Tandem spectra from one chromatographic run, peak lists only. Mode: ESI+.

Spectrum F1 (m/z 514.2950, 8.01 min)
100.113[999]
119.082[196]
119.089[350]
120.088[102]
147.953[105]
182.981[109]
196.122[115]
223.170[78]
331.208[80]
351.092[265]
379.223[109]
382.087[116]
410.141[173]
427.184[78]
457.375[91]
471.170[73]
475.127[104]
514.295[237]

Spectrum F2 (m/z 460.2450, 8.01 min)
107.062[81]
119.084[999]
119.091[563]
135.083[460]
182.063[93]
218.049[97]
249.111[87]
263.128[115]
263.137[77]
263.237[115]
275.129[91]
278.154[75]
281.080[151]
337.130[137]
342.251[131]
351.280[81]
443.244[169]
460.238[274]

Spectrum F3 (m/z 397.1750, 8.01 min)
119.087[999]
120.090[223]
138.098[94]
145.125[57]
152.104[99]
154.014[75]
181.061[104]
181.111[70]
189.130[80]
191.086[85]
195.147[97]
212.145[64]
223.049[64]
246.156[113]
274.147[105]
315.133[62]
343.203[97]
380.188[77]

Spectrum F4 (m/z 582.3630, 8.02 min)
111.077[548]
133.089[455]
213.111[403]
215.131[476]
264.139[548]
277.123[403]
283.182[935]
283.193[999]
389.699[434]
425.170[662]
433.164[744]
433.769[383]
488.906[424]
501.194[434]
502.838[486]
523.324[445]
541.196[486]
565.144[527]

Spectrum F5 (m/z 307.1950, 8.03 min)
105.030[241]
109.107[266]
117.071[258]
121.104[246]
145.107[213]
151.017[258]
151.123[190]
153.064[258]
157.100[291]
165.115[336]
192.114[252]
249.180[999]
249.191[939]
262.178[252]
271.218[347]
273.150[196]
279.179[302]
289.170[336]

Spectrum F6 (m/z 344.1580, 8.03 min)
95.054[573]
106.067[114]
107.053[171]
121.069[111]
125.057[143]
133.069[214]
142.067[126]
145.063[190]
149.074[114]
167.084[137]
173.099[999]
220.137[164]
220.218[131]
267.128[158]
271.100[129]
287.162[129]
301.085[161]
304.230[149]

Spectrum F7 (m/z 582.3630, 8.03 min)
111.080[826]
133.085[481]
147.127[493]
167.112[469]
193.165[456]
245.057[419]
258.112[629]
283.187[740]
382.847[579]
399.130[530]
422.665[444]
466.280[432]
470.780[678]
485.175[444]
508.236[555]
534.084[444]
564.450[999]
574.240[444]

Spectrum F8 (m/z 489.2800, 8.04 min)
100.114[758]
100.123[746]
207.112[459]
214.123[586]
259.056[689]
278.225[471]
308.214[574]
383.121[379]
418.313[517]
422.234[436]
427.255[999]
429.241[482]
429.283[586]
471.249[448]
471.281[367]
471.292[653]
472.286[724]
484.579[379]

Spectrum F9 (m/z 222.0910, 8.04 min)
77.040[122]
95.051[134]
95.976[181]
96.975[103]
110.957[110]
121.111[138]
129.077[154]
131.076[110]
144.083[177]
146.106[114]
166.078[158]
174.108[99]
182.100[110]
206.094[364]
206.103[824]
207.101[999]
207.111[902]
208.086[181]

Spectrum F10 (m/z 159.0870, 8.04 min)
77.043[65]
91.054[74]
105.074[140]
115.055[256]
116.061[112]
119.079[88]
119.090[84]
127.049[127]
127.057[58]
128.064[53]
129.069[999]
130.078[53]
131.086[70]
142.079[68]
143.086[86]
144.081[89]
144.094[67]
144.103[126]

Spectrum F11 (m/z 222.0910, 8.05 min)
93.071[227]
95.050[141]
96.975[157]
107.090[161]
120.082[129]
121.094[157]
124.052[161]
140.107[122]
149.143[188]
166.077[165]
179.085[165]
179.913[133]
194.103[222]
206.105[392]
207.107[999]
208.099[122]
208.112[172]
208.152[220]

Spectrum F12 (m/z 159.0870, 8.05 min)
91.050[162]
105.068[108]
105.076[400]
115.047[79]
115.056[228]
116.054[142]
117.075[76]
119.081[100]
119.089[65]
127.057[249]
127.065[144]
128.062[238]
129.071[999]
130.074[106]
141.073[68]
142.089[119]
143.096[181]
144.097[249]

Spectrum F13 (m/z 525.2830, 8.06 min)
98.103[602]
129.020[742]
140.092[512]
153.136[461]
156.086[474]
183.130[538]
186.092[512]
383.208[487]
404.205[576]
411.237[500]
480.261[742]
482.263[550]
485.254[563]
491.183[589]
505.374[999]
507.124[487]
507.262[828]
508.275[474]

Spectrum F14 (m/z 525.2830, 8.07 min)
107.065[899]
117.076[666]
141.081[849]
153.112[616]
199.096[832]
225.190[649]
263.093[649]
295.147[682]
300.239[632]
338.019[849]
375.207[949]
381.208[916]
398.171[999]
435.304[616]
436.231[672]
452.296[716]
454.220[632]
516.349[599]

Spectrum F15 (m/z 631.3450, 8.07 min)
93.073[623]
112.970[552]
121.067[399]
186.135[376]
210.165[423]
229.060[411]
267.222[423]
275.153[999]
304.233[423]
398.167[388]
414.163[423]
420.199[470]
425.216[423]
456.544[423]
491.390[411]
536.704[423]
602.300[423]
617.606[447]

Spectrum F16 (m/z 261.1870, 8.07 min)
95.084[330]
107.090[816]
117.066[229]
120.081[330]
121.081[293]
133.038[229]
134.092[321]
135.122[449]
153.115[312]
155.046[247]
159.112[257]
163.110[302]
187.114[266]
190.080[391]
220.120[358]
232.117[999]
246.142[861]
247.145[559]

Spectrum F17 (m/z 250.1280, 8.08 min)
67.058[45]
119.085[47]
123.085[60]
149.095[60]
159.116[75]
205.123[46]
207.104[50]
208.111[589]
208.123[155]
209.119[242]
220.114[320]
221.120[930]
222.127[326]
222.139[66]
234.127[65]
234.137[69]
235.135[999]
236.137[124]

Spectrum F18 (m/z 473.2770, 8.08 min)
110.064[49]
111.047[46]
119.085[52]
130.041[49]
149.028[42]
177.177[47]
206.045[588]
206.057[110]
206.122[49]
207.047[66]
268.265[999]
269.265[44]
269.278[80]
329.174[41]
335.306[297]
338.234[48]
384.224[44]
457.148[97]

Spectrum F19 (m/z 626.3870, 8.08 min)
137.140[147]
149.039[159]
177.111[211]
211.173[267]
240.160[151]
283.194[999]
284.195[163]
305.110[175]
361.245[151]
371.228[239]
376.294[159]
500.251[191]
511.395[215]
567.291[235]
583.357[171]
587.316[243]
609.395[267]
618.341[231]

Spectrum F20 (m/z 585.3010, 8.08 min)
157.117[112]
251.138[65]
305.151[377]
305.159[999]
306.158[62]
306.166[116]
306.181[70]
317.132[69]
324.168[70]
428.309[61]
432.231[135]
447.139[84]
475.168[81]
507.281[142]
567.279[69]
567.314[72]
568.257[83]
568.289[86]

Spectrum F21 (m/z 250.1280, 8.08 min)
107.086[172]
121.100[138]
123.088[102]
149.042[133]
149.095[95]
159.121[119]
163.798[154]
207.109[159]
208.112[410]
209.115[138]
220.113[187]
221.122[999]
222.132[491]
234.130[251]
235.131[514]
235.142[445]
235.156[94]
236.138[190]

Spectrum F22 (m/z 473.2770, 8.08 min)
119.088[75]
154.100[56]
206.045[425]
206.057[437]
214.131[68]
217.117[45]
268.268[999]
269.273[104]
271.086[46]
317.139[45]
335.304[235]
336.318[51]
341.063[51]
341.076[62]
414.151[53]
455.253[46]
464.732[58]
473.282[224]

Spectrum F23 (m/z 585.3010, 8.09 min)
207.062[58]
305.161[999]
315.090[79]
326.181[71]
431.227[99]
432.258[66]
438.209[71]
487.224[63]
499.128[78]
507.284[58]
536.306[57]
545.323[68]
550.418[63]
550.815[97]
568.150[78]
568.332[63]
568.365[65]
576.782[100]

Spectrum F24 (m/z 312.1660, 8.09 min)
107.043[47]
107.051[97]
107.085[76]
117.072[56]
123.067[150]
136.076[172]
145.068[54]
147.082[54]
171.082[83]
185.100[86]
189.103[51]
230.120[999]
231.115[40]
231.127[110]
249.076[49]

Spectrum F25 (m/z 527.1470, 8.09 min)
108.039[70]
149.021[99]
152.109[77]
281.162[73]
321.167[70]
363.126[234]
363.143[147]
439.201[77]
468.241[80]
469.262[74]
486.240[71]
509.161[999]
509.293[118]
509.348[111]
509.771[71]
510.154[240]
510.179[115]
510.349[80]

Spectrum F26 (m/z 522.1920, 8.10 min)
107.054[123]
135.081[649]
300.165[40]
301.159[51]
327.172[46]
349.141[56]
381.110[163]
382.111[44]
393.134[999]
394.121[49]
394.137[52]
418.779[42]
440.147[43]
441.288[75]
481.267[46]

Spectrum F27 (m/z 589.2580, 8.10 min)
206.146[392]
210.132[428]
211.104[511]
267.143[392]
279.097[999]
301.089[797]
365.289[535]
416.739[606]
445.252[488]
453.189[392]
502.233[595]
507.236[619]
520.063[464]
523.334[511]
531.556[392]
549.262[428]
561.296[785]
586.314[488]

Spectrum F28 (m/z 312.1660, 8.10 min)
105.078[43]
107.052[207]
107.084[58]
122.061[102]
123.068[104]
136.075[117]
147.079[80]
161.098[53]
172.094[44]
185.101[131]
188.114[102]
202.121[48]
211.880[42]
230.117[999]

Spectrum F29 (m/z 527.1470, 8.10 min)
100.118[278]
138.102[311]
166.124[390]
252.190[311]
256.140[319]
266.207[203]
345.006[178]
346.737[431]
363.109[199]
363.124[484]
363.143[286]
364.133[228]
439.197[611]
487.266[224]
509.156[999]
509.177[456]
510.154[493]
510.345[414]

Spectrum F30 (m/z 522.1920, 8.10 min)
107.055[141]
133.111[133]
135.079[999]
135.087[445]
164.112[185]
215.112[163]
227.101[271]
255.114[167]
272.142[123]
322.209[165]
381.105[261]
382.105[120]
393.128[831]
393.143[562]
394.141[211]
399.112[158]
409.243[191]
441.173[201]

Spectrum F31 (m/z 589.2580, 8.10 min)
99.988[544]
103.077[647]
177.091[529]
250.087[632]
347.214[632]
357.269[676]
403.147[544]
426.739[764]
440.226[676]
490.347[573]
497.733[544]
508.369[558]
533.226[955]
549.160[720]
549.349[941]
553.241[558]
571.327[588]
572.303[999]

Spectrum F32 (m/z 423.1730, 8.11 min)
112.114[749]
123.071[501]
153.053[529]
194.083[720]
226.077[544]
240.155[587]
273.222[617]
281.129[999]
329.225[500]
340.139[940]
350.121[514]
382.089[748]
383.172[704]
383.204[690]
387.225[529]
405.153[676]
405.200[500]
405.259[852]

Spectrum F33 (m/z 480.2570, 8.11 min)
101.061[316]
142.129[300]
155.017[308]
193.069[836]
217.104[517]
217.120[548]
219.123[410]
245.139[308]
319.215[355]
340.147[481]
355.197[662]
369.712[528]
377.228[528]
382.161[300]
387.125[308]
436.721[300]
451.745[316]
462.300[999]

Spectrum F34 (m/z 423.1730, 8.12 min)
95.087[527]
112.121[461]
113.061[999]
183.095[417]
220.164[373]
223.090[999]
231.141[505]
245.017[604]
279.173[505]
297.149[801]
323.133[461]
336.200[406]
337.071[439]
340.669[417]
368.191[384]
383.208[648]
395.154[494]
405.226[779]

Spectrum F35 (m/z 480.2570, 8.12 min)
139.087[423]
217.106[999]
217.117[464]
219.193[626]
286.221[506]
298.137[368]
318.169[331]
355.144[331]
355.191[378]
368.760[432]
378.260[423]
393.156[386]
398.089[368]
404.255[340]
437.294[497]
445.162[515]
445.263[340]
449.195[340]

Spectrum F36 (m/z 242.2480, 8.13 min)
84.096[179]
95.088[155]
109.106[258]
111.127[136]
123.118[260]
135.121[149]
156.966[211]
181.088[237]
186.093[211]
187.112[129]
200.101[310]
200.110[999]
209.124[166]
212.103[142]
214.123[838]
214.138[160]
227.126[160]
227.141[213]

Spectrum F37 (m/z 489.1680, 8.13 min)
135.081[175]
295.132[41]
345.194[41]
349.139[101]
349.155[56]
395.155[54]
443.187[999]
444.189[273]

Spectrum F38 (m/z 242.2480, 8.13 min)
105.081[81]
113.046[70]
135.122[95]
141.075[64]
142.976[63]
144.082[95]
168.081[80]
181.095[109]
186.089[145]
196.130[84]
198.104[130]
200.108[663]
200.120[130]
212.107[210]
213.113[70]
214.124[999]
226.124[159]
227.134[171]

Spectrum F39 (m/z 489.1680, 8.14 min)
135.082[250]
189.100[57]
295.128[53]
345.186[70]
349.136[55]
375.122[49]
443.186[999]
444.184[199]
444.200[76]

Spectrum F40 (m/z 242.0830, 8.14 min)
71.091[57]
79.055[66]
81.075[81]
95.091[82]
151.081[69]
168.080[58]
172.119[107]
181.090[95]
186.092[215]
198.089[102]
200.107[545]
200.116[229]
212.109[315]
213.116[82]
214.124[999]
215.127[89]
226.121[115]
226.137[58]

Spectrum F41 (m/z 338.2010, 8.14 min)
81.076[557]
91.055[430]
107.052[417]
107.092[658]
109.071[999]
151.042[544]
181.107[455]
186.065[595]
196.179[544]
213.250[417]
219.128[633]
251.096[835]
278.058[455]
296.272[633]
297.131[771]
297.143[582]
299.149[569]
302.213[645]

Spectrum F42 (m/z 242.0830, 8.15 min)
81.075[100]
95.087[119]
117.068[90]
137.136[139]
159.120[94]
160.106[113]
181.101[179]
186.091[539]
199.154[94]
200.110[999]
201.107[152]
212.103[90]
212.118[306]
214.119[469]
214.129[633]
215.122[121]
215.133[97]
216.184[132]

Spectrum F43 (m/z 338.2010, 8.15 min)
93.035[284]
105.071[603]
119.087[333]
123.118[577]
159.118[227]
163.120[325]
164.055[252]
170.934[227]
209.043[292]
211.183[325]
213.120[999]
218.166[317]
251.058[341]
279.158[536]
293.093[301]
295.105[309]
295.135[309]
311.219[244]

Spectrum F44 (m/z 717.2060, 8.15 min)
99.988[18]
207.069[17]
265.103[69]
265.116[81]
337.247[16]
388.193[14]
408.218[19]
453.111[14]
588.292[14]
607.311[17]
618.387[14]
635.827[23]
669.409[20]
671.029[19]
671.308[15]
681.243[16]
700.285[14]
717.216[999]

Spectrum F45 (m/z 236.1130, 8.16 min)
109.101[52]
163.110[42]
208.114[170]
220.112[49]
221.120[999]
222.125[85]

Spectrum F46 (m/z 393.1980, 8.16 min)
81.074[386]
97.108[346]
123.083[366]
135.089[506]
144.083[340]
157.101[346]
241.076[999]
251.116[286]
277.179[313]
311.131[393]
323.262[293]
335.195[480]
352.197[386]
353.192[593]
353.211[286]
375.212[413]
375.247[546]
393.194[941]

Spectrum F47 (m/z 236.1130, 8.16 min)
207.109[131]
208.111[244]
208.125[47]
221.122[999]
222.121[69]

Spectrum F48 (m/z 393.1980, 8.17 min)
105.081[457]
133.102[650]
226.125[494]
228.148[494]
234.111[566]
241.073[506]
264.243[638]
280.241[518]
306.974[506]
307.151[794]
307.198[999]
319.233[457]
335.193[506]
335.226[542]
351.230[445]
353.193[662]
375.213[506]
393.198[936]

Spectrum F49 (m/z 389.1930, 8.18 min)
107.091[209]
135.081[999]
148.075[148]
174.093[213]
181.064[161]
191.182[295]
203.109[143]
215.142[235]
262.118[317]
301.215[169]
305.125[217]
328.110[182]
329.170[195]
330.162[165]
331.069[143]
332.195[156]
349.194[282]
372.228[156]

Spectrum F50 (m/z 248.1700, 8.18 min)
91.057[868]
105.074[640]
107.050[513]
109.099[999]
115.061[384]
119.082[389]
119.089[690]
121.089[370]
121.103[456]
123.004[498]
123.117[640]
137.086[640]
143.088[356]
144.104[712]
154.133[427]
189.169[754]
192.089[527]
216.179[484]

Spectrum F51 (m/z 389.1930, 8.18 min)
92.063[268]
103.059[385]
123.062[282]
135.078[999]
135.086[529]
163.109[399]
191.108[558]
196.091[377]
199.117[372]
263.163[330]
307.165[337]
307.232[695]
331.191[565]
345.291[434]
346.199[399]
349.203[537]
362.288[282]
389.189[866]

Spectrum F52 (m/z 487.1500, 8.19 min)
103.062[280]
188.152[591]
189.130[348]
257.106[530]
263.156[333]
300.109[273]
312.218[999]
321.151[537]
351.088[295]
359.208[325]
387.279[318]
409.228[363]
425.183[644]
429.186[734]
430.262[273]
439.157[303]
441.162[288]
441.188[280]

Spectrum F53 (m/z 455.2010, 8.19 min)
118.065[562]
133.109[962]
145.057[512]
146.062[487]
203.184[712]
203.946[462]
235.139[637]
267.101[500]
293.142[724]
311.150[999]
315.157[587]
325.196[712]
353.154[836]
384.278[962]
415.092[574]
436.391[662]
437.168[537]
438.197[487]

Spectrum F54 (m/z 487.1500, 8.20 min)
91.058[337]
123.081[394]
175.080[297]
187.152[289]
244.149[594]
257.109[426]
306.269[289]
314.185[362]
318.291[490]
360.219[289]
361.911[297]
370.255[305]
407.378[418]
429.184[999]
429.199[412]
447.267[297]
469.247[329]
470.196[594]

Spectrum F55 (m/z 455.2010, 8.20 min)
109.099[331]
109.997[323]
112.117[342]
146.065[999]
163.082[385]
246.192[400]
274.164[423]
282.189[307]
295.287[323]
326.652[331]
334.182[300]
353.162[840]
385.112[300]
415.235[346]
423.316[323]
437.308[454]
438.212[715]
438.261[338]

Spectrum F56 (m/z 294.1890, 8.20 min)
81.069[999]
107.069[432]
111.049[459]
127.077[634]
133.101[512]
135.078[904]
135.096[459]
135.123[472]
137.061[418]
147.121[648]
151.116[418]
173.137[634]
207.065[580]
236.145[567]
249.156[540]
249.217[553]
265.185[715]
278.138[500]

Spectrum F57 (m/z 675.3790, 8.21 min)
208.101[381]
276.136[355]
300.111[381]
367.167[473]
437.234[447]
456.805[407]
508.567[500]
509.767[999]
573.232[394]
587.327[434]
599.131[368]
607.162[696]
611.627[447]
618.288[565]
620.889[394]
636.889[526]
656.346[473]
658.179[394]

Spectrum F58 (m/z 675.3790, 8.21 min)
129.069[68]
189.152[61]
231.068[61]
302.193[55]
361.964[60]
363.137[52]
367.180[53]
421.202[65]
421.448[68]
443.241[56]
485.043[52]
495.028[56]
543.985[55]
593.703[71]
624.242[65]
630.220[61]
634.419[60]
675.373[999]

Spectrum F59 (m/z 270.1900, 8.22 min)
92.058[229]
110.110[209]
122.111[136]
123.117[189]
159.082[165]
169.098[217]
173.052[185]
185.122[999]
186.124[409]
198.126[445]
199.136[558]
241.186[345]
243.174[253]
244.120[185]
252.178[627]
252.185[232]
253.164[429]
254.108[269]

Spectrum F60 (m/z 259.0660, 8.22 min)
95.049[168]
95.082[180]
105.036[197]
119.017[324]
119.085[141]
123.042[156]
123.049[175]
128.063[999]
130.051[139]
136.935[245]
152.058[176]
153.067[208]
155.085[351]
171.083[225]
179.040[267]
227.070[211]
231.121[158]
240.264[309]

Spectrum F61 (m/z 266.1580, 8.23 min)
79.058[573]
93.074[444]
95.087[999]
109.103[561]
119.097[444]
135.120[472]
161.135[703]
175.157[509]
205.065[407]
208.112[657]
217.189[576]
217.200[700]
223.134[592]
225.090[518]
237.141[435]
250.084[583]
250.159[416]
266.162[909]

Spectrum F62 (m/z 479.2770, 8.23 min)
184.024[392]
249.116[261]
255.093[268]
280.216[352]
293.195[405]
300.211[261]
335.199[248]
406.142[281]
412.202[274]
419.215[270]
419.236[248]
438.196[999]
438.214[645]
439.199[272]
439.221[296]
442.226[281]
461.268[636]
462.336[385]

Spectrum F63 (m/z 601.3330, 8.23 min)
275.163[116]
360.176[109]
384.206[109]
395.163[112]
417.108[182]
435.198[112]
439.240[167]
446.217[140]
452.801[132]
453.189[260]
500.253[124]
500.346[116]
533.327[213]
542.333[182]
560.180[136]
563.814[155]
569.377[128]
601.324[999]

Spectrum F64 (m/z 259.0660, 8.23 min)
91.057[587]
105.074[603]
119.083[493]
128.057[475]
128.064[753]
136.924[510]
136.934[999]
145.069[458]
146.103[770]
152.066[770]
154.075[551]
175.113[676]
179.039[899]
199.149[572]
201.141[510]
217.095[936]
221.131[489]
231.152[489]

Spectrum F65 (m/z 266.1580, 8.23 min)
91.063[908]
105.069[999]
107.088[380]
109.101[389]
119.087[939]
121.104[689]
159.118[469]
196.119[629]
208.114[959]
211.103[679]
220.873[389]
222.129[679]
223.134[400]
225.098[400]
238.162[389]
250.084[659]
251.166[579]
266.158[935]

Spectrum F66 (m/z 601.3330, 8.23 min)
89.060[999]
145.133[579]
150.124[550]
231.107[550]
311.072[478]
313.181[449]
345.181[941]
369.262[521]
398.275[449]
437.939[738]
439.249[651]
450.243[564]
473.193[478]
475.243[651]
521.442[622]
530.382[666]
534.799[680]
595.970[666]

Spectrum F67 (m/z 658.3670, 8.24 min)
133.104[715]
168.066[613]
267.221[375]
279.157[386]
376.330[432]
379.663[579]
411.167[511]
432.258[715]
447.194[692]
457.260[375]
511.160[625]
528.199[613]
559.702[692]
600.281[999]
611.960[500]
620.898[568]
624.331[375]
641.287[500]

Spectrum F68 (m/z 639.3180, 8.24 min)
89.060[472]
149.035[459]
157.183[999]
184.179[486]
203.131[513]
209.052[486]
252.164[621]
360.693[851]
415.276[527]
441.957[459]
442.197[472]
451.231[688]
494.493[459]
502.235[783]
554.255[621]
585.447[648]
603.333[607]
615.933[527]

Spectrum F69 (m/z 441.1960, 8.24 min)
161.002[210]
188.093[393]
190.091[437]
206.163[221]
243.063[210]
287.084[275]
314.209[383]
321.147[178]
342.154[266]
366.290[226]
382.244[270]
401.182[282]
401.210[291]
401.236[243]
422.340[183]
423.258[226]
424.257[221]
441.189[999]

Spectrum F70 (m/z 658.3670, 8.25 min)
157.126[575]
287.096[999]
303.140[575]
395.670[802]
402.216[620]
411.133[954]
414.190[469]
428.051[636]
498.248[545]
519.479[590]
555.331[500]
562.280[636]
585.365[484]
599.104[500]
605.711[484]
623.309[515]
623.349[515]
641.335[575]

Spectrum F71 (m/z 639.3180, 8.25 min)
112.109[683]
133.094[782]
149.030[749]
197.062[799]
231.183[794]
233.163[782]
249.103[649]
293.185[965]
334.221[949]
337.107[649]
365.245[749]
451.232[649]
510.310[716]
599.306[599]
599.361[883]
600.212[649]
609.832[999]
622.431[649]

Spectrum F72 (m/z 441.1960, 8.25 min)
93.032[451]
161.134[616]
193.166[561]
221.146[451]
253.151[451]
255.223[547]
271.179[561]
283.136[479]
315.101[739]
319.655[575]
382.148[670]
383.175[465]
393.696[793]
401.151[999]
401.176[534]
405.215[819]
423.136[465]
441.192[850]

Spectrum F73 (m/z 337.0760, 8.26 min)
67.056[545]
73.070[500]
107.091[545]
109.108[560]
113.052[500]
123.075[726]
135.078[530]
147.121[742]
175.101[484]
189.073[666]
190.157[500]
191.111[828]
193.116[681]
214.139[500]
223.123[863]
259.233[999]
265.200[545]
277.177[590]

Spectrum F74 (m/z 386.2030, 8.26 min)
147.082[672]
158.116[586]
167.054[947]
172.062[534]
194.161[586]
211.182[706]
235.141[810]
260.055[741]
260.080[723]
287.145[655]
296.204[568]
305.897[999]
306.161[879]
315.166[913]
331.112[568]
340.190[913]
345.224[947]
346.187[672]

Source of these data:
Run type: blank
Dataset: CoverCrop RootExudates LCMS/MS DDA
Tags: cover crops
